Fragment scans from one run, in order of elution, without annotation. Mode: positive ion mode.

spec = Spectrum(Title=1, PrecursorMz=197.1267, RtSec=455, masses=[197.1281, 197.0755, 196.6138, 196.1541], heights=[1.00, 0.11, 0.05, 0.04])

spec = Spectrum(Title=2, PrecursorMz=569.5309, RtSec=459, masses=[569.5284, 313.2909, 523.3307, 317.2417, 370.3676, 376.0832, 135.0543, 271.0829, 123.1022, 465.0739, 551.5193, 119.0256, 164.9247, 567.2736], heights=[1.00, 0.10, 0.09, 0.08, 0.08, 0.08, 0.08, 0.08, 0.07, 0.07, 0.07, 0.06, 0.06, 0.06])

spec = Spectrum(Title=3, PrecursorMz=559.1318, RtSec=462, masses=[559.1292, 287.0219, 498.2469, 133.0486, 246.0698, 232.0541, 195.1760, 268.9887, 369.3354, 281.0461, 234.1862, 226.0677, 371.1069, 372.1135], heights=[1.00, 0.16, 0.13, 0.12, 0.12, 0.11, 0.10, 0.09, 0.09, 0.09, 0.09, 0.08, 0.08, 0.08])

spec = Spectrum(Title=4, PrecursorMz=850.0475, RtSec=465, masses=[807.9821, 850.0414, 359.9437, 655.9169, 808.9925, 137.1316, 162.9048, 543.9470, 473.9101, 176.0676, 381.3121, 808.9496, 320.8563, 226.9343], heights=[1.00, 0.33, 0.26, 0.22, 0.20, 0.18, 0.17, 0.17, 0.14, 0.14, 0.13, 0.13, 0.13, 0.12])

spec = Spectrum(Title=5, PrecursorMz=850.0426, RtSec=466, masses=[807.9990, 850.0404, 675.9805, 695.9536, 246.0860, 807.8464, 655.9631, 249.8855, 278.9221, 319.9147, 175.9865, 277.8687, 259.1434, 500.9466], heights=[1.00, 0.64, 0.61, 0.30, 0.28, 0.26, 0.23, 0.23, 0.22, 0.22, 0.21, 0.20, 0.19, 0.19])

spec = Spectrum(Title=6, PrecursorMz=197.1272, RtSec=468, masses=[180.1040, 172.9431, 109.0867, 127.0512, 169.0451, 156.9932], heights=[1.00, 0.90, 0.77, 0.77, 0.54, 0.46])

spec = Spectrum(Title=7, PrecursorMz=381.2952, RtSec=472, masses=[381.2934, 365.2918], heights=[1.00, 0.04])

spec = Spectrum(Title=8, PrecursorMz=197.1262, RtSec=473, masses=[197.1227, 169.1232, 177.9199, 111.9860], heights=[1.00, 0.21, 0.14, 0.09])

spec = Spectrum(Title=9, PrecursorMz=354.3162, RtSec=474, masses=[354.3199, 313.2940, 331.3015, 331.2784, 350.3186, 295.2692, 111.0573, 276.8713, 132.0867, 248.8815, 352.2312, 191.9357, 332.2872, 329.9680], heights=[1.00, 0.31, 0.28, 0.24, 0.22, 0.21, 0.16, 0.15, 0.13, 0.13, 0.11, 0.08, 0.08, 0.07])

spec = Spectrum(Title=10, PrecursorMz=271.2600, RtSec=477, masses=[271.2584, 97.1001, 86.0620, 229.1679, 153.1181], heights=[1.00, 0.22, 0.17, 0.16, 0.15])

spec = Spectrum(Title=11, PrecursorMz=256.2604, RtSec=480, masses=[256.2593, 213.1373, 97.1002, 198.8552, 146.1492, 165.9155, 197.1079, 158.0602, 140.8346, 199.0450, 197.1253, 240.2792, 219.2094, 139.0760], heights=[1.00, 0.19, 0.15, 0.14, 0.13, 0.12, 0.12, 0.12, 0.09, 0.09, 0.09, 0.07, 0.06, 0.03])

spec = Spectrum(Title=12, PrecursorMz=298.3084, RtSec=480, masses=[298.3047, 239.2379, 253.1753, 180.9051, 258.2581, 283.0205, 180.8841, 263.2381, 269.8560, 256.2656, 257.2467], heights=[1.00, 0.13, 0.09, 0.09, 0.08, 0.07, 0.06, 0.05, 0.05, 0.04, 0.04])

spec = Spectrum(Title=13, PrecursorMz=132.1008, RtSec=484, masses=[132.1007, 86.0939], heights=[1.00, 0.24])

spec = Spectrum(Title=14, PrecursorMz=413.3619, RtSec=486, masses=[413.3590, 121.0870, 331.3314, 217.0308, 235.1964, 284.8154, 249.1538, 206.0939, 297.2849, 359.3149, 351.2749, 317.2833, 354.3011, 283.2274], heights=[1.00, 0.20, 0.19, 0.18, 0.17, 0.15, 0.14, 0.13, 0.13, 0.12, 0.10, 0.10, 0.07, 0.05])

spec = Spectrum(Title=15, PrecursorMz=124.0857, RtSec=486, masses=[124.0855, 115.9705], heights=[1.00, 0.09])

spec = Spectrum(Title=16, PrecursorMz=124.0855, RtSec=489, masses=[124.0866, 124.0392, 124.3359, 124.3251, 124.5639, 124.3842], heights=[1.00, 0.19, 0.06, 0.04, 0.02, 0.02])

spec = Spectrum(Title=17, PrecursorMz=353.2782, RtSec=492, masses=[230.1346, 331.3121, 331.2845, 242.7266, 331.1649, 225.0813], heights=[1.00, 0.78, 0.76, 0.65, 0.45, 0.41])

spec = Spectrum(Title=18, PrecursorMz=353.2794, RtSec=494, masses=[331.3084, 313.2838, 125.0562, 313.2730, 147.0796, 351.1786, 351.2139, 348.1134, 331.2854], heights=[1.00, 0.90, 0.89, 0.72, 0.62, 0.54, 0.54, 0.52, 0.39])

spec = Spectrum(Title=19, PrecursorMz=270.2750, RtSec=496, masses=[270.2719, 97.1019, 183.1351, 253.1098, 191.1795, 98.0949], heights=[1.00, 0.12, 0.10, 0.09, 0.08, 0.08])

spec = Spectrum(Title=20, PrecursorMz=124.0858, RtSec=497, masses=[124.0866, 124.0648, 123.0911, 123.9644], heights=[1.00, 0.12, 0.11, 0.03])

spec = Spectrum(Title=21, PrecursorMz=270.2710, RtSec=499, masses=[96.0947, 233.1473, 97.1027, 195.0858], heights=[1.00, 0.94, 0.88, 0.24])

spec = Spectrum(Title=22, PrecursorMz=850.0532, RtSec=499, masses=[808.0077, 850.0482, 807.8945, 197.9461, 809.0034, 543.9855, 675.9662, 367.1262, 340.9189, 359.9352, 415.1472, 197.1269, 603.3696, 371.0906], heights=[1.00, 0.42, 0.16, 0.14, 0.13, 0.12, 0.11, 0.10, 0.10, 0.10, 0.09, 0.09, 0.09, 0.09])

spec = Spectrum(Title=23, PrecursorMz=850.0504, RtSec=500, masses=[807.9961, 809.0038, 850.0522, 655.9725, 246.9109, 288.9397, 635.9736, 551.4623, 230.9255, 471.9471, 471.8831, 521.4125, 442.3007, 412.9265], heights=[1.00, 0.34, 0.27, 0.19, 0.12, 0.10, 0.10, 0.10, 0.10, 0.10, 0.09, 0.09, 0.09, 0.09])

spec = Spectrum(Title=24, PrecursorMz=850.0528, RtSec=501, masses=[808.0018, 850.0496, 809.0076, 563.9673, 807.2496, 451.9601, 675.9720, 259.1205, 319.9229, 328.9692, 521.3728, 670.1901, 359.9403, 225.9304], heights=[1.00, 0.29, 0.27, 0.16, 0.15, 0.14, 0.13, 0.12, 0.12, 0.12, 0.12, 0.12, 0.12, 0.11])

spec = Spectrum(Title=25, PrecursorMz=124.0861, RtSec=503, masses=[124.0857, 124.0387, 123.0775, 123.1054], heights=[1.00, 0.11, 0.08, 0.04])

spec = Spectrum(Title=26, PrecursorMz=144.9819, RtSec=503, masses=[144.9784, 121.9629, 131.9667, 122.9572], heights=[1.00, 0.74, 0.13, 0.11])

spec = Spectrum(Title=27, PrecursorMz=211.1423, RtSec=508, masses=[211.1394, 211.0025, 211.0828], heights=[1.00, 0.12, 0.09])

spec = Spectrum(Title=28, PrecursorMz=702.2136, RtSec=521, masses=[371.0972, 355.0702, 223.0614, 445.1231, 359.0264, 373.0989, 299.0568, 225.0387, 372.1022, 224.0689, 429.0720, 446.1234, 285.0133, 356.0500], heights=[1.00, 0.99, 0.69, 0.62, 0.37, 0.36, 0.34, 0.31, 0.25, 0.24, 0.22, 0.21, 0.21, 0.19])

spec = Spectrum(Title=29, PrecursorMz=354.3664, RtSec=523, masses=[354.3688, 284.2943, 85.0956, 331.2874, 187.1638, 295.0949, 163.1474, 268.9728, 314.2007, 314.3213], heights=[1.00, 0.20, 0.06, 0.06, 0.05, 0.05, 0.04, 0.04, 0.03, 0.02])

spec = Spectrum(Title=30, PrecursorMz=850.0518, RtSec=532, masses=[807.9974, 850.0506, 809.0004, 563.9511, 543.9511, 523.9467, 111.0672, 241.9190, 274.9656, 675.9709, 298.9166, 305.2530, 451.9719, 413.2684], heights=[1.00, 0.54, 0.29, 0.15, 0.14, 0.13, 0.12, 0.12, 0.12, 0.12, 0.11, 0.10, 0.10, 0.10])

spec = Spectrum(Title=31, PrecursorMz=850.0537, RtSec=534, masses=[807.9908, 809.0054, 335.1782, 583.9531, 288.0150, 276.9765, 563.9525, 329.2119, 317.9417, 371.1000, 433.9386, 746.0090, 431.9539, 175.9653], heights=[1.00, 0.49, 0.15, 0.14, 0.14, 0.13, 0.13, 0.12, 0.11, 0.11, 0.11, 0.11, 0.10, 0.10])

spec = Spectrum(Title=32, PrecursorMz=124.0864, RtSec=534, masses=[124.0862, 123.0887, 124.0596, 124.3279], heights=[1.00, 0.12, 0.05, 0.02])

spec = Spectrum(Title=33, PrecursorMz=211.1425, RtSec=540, masses=[183.1452], heights=[1.00])

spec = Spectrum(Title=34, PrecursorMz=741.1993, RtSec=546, masses=[299.0567, 503.1028, 429.0882, 300.0648, 355.0676, 359.0346, 301.0583, 167.0570, 505.1051, 504.1073, 239.0897, 225.0400, 221.0906, 281.0488], heights=[1.00, 0.51, 0.39, 0.37, 0.30, 0.26, 0.22, 0.21, 0.21, 0.18, 0.17, 0.16, 0.14, 0.13])

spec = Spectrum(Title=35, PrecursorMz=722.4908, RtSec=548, masses=[663.4441, 495.2554, 664.4390, 607.3812, 551.3216, 439.1923, 383.1265, 665.4691, 665.4268, 685.4280, 663.3400, 496.2670, 552.3224, 664.3741], heights=[1.00, 0.36, 0.29, 0.19, 0.11, 0.11, 0.10, 0.10, 0.09, 0.09, 0.08, 0.08, 0.07, 0.07])

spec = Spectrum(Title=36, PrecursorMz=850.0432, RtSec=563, masses=[807.9946, 543.9594, 808.9926, 675.9905, 250.9333, 254.9535, 389.0059, 267.9138, 357.0803, 400.0419, 619.0400, 675.9105, 563.9597, 250.8890], heights=[1.00, 0.11, 0.11, 0.08, 0.07, 0.06, 0.06, 0.06, 0.06, 0.06, 0.06, 0.05, 0.05, 0.05])

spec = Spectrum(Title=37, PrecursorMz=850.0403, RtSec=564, masses=[807.9996, 850.0485, 675.9833, 809.0300, 261.9607, 808.9696, 563.9772, 833.5477, 372.0959, 249.8927, 248.9187, 525.9531, 354.8514, 298.0835], heights=[1.00, 0.42, 0.13, 0.10, 0.09, 0.08, 0.08, 0.07, 0.06, 0.06, 0.05, 0.05, 0.05, 0.05])

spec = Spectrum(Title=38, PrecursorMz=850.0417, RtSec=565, masses=[807.9966, 850.0431, 808.9773, 563.9690, 809.0153, 675.9753, 299.0590, 299.9277, 655.9722, 320.9089, 391.9715, 199.9881, 227.9151, 356.0775], heights=[1.00, 0.50, 0.27, 0.19, 0.18, 0.15, 0.12, 0.12, 0.11, 0.09, 0.09, 0.08, 0.08, 0.08])

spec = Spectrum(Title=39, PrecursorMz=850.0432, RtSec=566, masses=[808.0015, 808.9995, 675.9852, 431.9425, 655.9738, 807.8213, 485.0938, 298.9662, 551.4055, 677.9845, 674.9481, 325.9191, 115.0802, 248.9143], heights=[1.00, 0.29, 0.22, 0.19, 0.13, 0.13, 0.11, 0.11, 0.11, 0.10, 0.09, 0.09, 0.09, 0.09])

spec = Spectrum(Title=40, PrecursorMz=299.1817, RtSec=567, masses=[299.1791, 241.1165, 221.0902, 166.0820, 257.2214, 161.0574, 282.2171, 297.0485], heights=[1.00, 0.21, 0.19, 0.18, 0.15, 0.12, 0.11, 0.09])

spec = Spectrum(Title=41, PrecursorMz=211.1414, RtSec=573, masses=[211.1394, 169.0750, 193.0721], heights=[1.00, 0.12, 0.10])

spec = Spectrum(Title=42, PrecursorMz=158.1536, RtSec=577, masses=[158.1531, 102.0920], heights=[1.00, 0.22])

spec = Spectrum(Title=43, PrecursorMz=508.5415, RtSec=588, masses=[508.5455, 215.1454, 254.2602, 256.2415, 310.3222, 197.1319, 282.2645, 99.0819, 506.5242, 359.3216, 177.0957, 253.2439, 438.4507, 503.3945], heights=[1.00, 0.12, 0.09, 0.08, 0.08, 0.07, 0.07, 0.06, 0.06, 0.06, 0.05, 0.04, 0.04, 0.04])

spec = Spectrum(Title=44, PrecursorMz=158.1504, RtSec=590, masses=[158.1507, 117.9586], heights=[1.00, 0.12])

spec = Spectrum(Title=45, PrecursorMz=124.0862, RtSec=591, masses=[124.0855, 115.9637], heights=[1.00, 0.01])

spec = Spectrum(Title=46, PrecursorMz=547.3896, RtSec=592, masses=[305.1354, 193.0110, 323.1497, 306.1380, 435.2717, 113.1318, 194.0190, 212.0231, 331.2871, 325.1180, 371.1124, 235.1335, 305.0552, 192.9442], heights=[1.00, 0.29, 0.29, 0.11, 0.10, 0.06, 0.06, 0.05, 0.04, 0.04, 0.04, 0.04, 0.04, 0.03])

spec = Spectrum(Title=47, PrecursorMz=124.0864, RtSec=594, masses=[124.0865, 115.9460], heights=[1.00, 0.02])

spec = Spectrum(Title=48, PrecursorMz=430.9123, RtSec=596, masses=[226.9509, 362.9344, 294.9225, 227.9523, 159.9611, 234.1571, 169.1654, 158.9561, 116.0688, 251.0956, 320.8625, 294.0310, 429.3228], heights=[1.00, 0.16, 0.15, 0.12, 0.10, 0.10, 0.10, 0.08, 0.08, 0.07, 0.07, 0.05, 0.04])

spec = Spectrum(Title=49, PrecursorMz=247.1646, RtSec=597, masses=[124.0859, 247.1628, 125.0871, 206.1273, 104.9547, 228.2334, 148.9201, 205.9550, 205.1371, 165.1055, 235.8898], heights=[1.00, 0.55, 0.10, 0.07, 0.06, 0.06, 0.05, 0.04, 0.04, 0.04, 0.04])

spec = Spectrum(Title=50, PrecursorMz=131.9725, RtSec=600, masses=[121.9632, 86.0899, 103.9497, 131.9717, 118.9644, 122.0148, 116.9706, 111.9396, 125.9598], heights=[1.00, 0.46, 0.37, 0.35, 0.35, 0.31, 0.27, 0.22, 0.09])

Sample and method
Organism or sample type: Staphylococcus hominis
Acquired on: maXis
Preparation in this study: Cultures in Tryptic Soy Broth, freeze-thawed to lyse cells, supernatant cleaned with Phree phospholipid removal plate using methanol, dried, resuspended in methanol with internal standard; LC-MS/MS on maXis qTOF.
Extract: methanol
Medium: Tryptic Soy Broth
Setting: healthy human skin isolate
Material: bacterial culture supernatant extract
Dataset: Staphylococcus healthy skin isolates
MassIVE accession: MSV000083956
